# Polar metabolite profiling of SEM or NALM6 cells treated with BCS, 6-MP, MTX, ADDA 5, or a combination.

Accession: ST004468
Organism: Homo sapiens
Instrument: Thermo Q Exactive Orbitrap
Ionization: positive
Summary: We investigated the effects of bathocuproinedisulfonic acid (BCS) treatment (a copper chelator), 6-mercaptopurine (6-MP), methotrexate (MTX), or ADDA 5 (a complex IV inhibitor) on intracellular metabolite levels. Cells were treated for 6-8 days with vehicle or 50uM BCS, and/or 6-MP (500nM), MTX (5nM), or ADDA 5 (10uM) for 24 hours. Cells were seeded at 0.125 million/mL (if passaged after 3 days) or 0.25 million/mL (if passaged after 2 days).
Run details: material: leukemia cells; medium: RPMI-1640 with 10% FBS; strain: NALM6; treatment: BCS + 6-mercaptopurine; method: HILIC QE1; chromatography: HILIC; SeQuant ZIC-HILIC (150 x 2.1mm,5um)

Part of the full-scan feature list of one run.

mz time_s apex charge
226.082 180 4.4e5 -
154.061 180 4.4e5 -
563.053 180 3.7e5 -
257.095 180 3.6e5 -
246.097 180 3.3e5 -
396.140 180 3.2e5 -
356.108 180 3.0e5 -
502.243 180 2.9e5 -
172.060 180 2.4e5 -
370.124 180 2.3e5 -
298.103 180 2.2e5 -
289.102 180 1.9e5 -
96.044 180 1.9e5 -
353.116 181 8.3e5 -
224.102 181 8.0e5 -
196.108 181 7.7e5 -
253.081 181 7.6e5 -
451.936 181 7.0e5 -
269.076 181 5.9e5 -
245.113 181 5.4e5 -
268.092 181 4.3e5 -
120.047 181 3.2e5 -
290.087 181 2.9e5 -
80.020 181 2.8e5 -
280.092 181 2.2e5 -
112.087 183 5.0e5 -
196.119 183 3.1e5 -
72.068 185 6.7e5 -
202.180 185 2.6e5 -
316.042 185 2.0e5 -
150.055 186 4.9e5 -
189.066 186 2.8e5 -
274.092 186 2.1e5 -
257.065 188 9.5e5 -
257.062 188 8.5e5 -
216.086 188 6.6e5 -
324.118 188 6.3e5 -
460.041 188 6.3e5 -
369.092 188 5.0e5 -
286.139 188 4.2e5 -
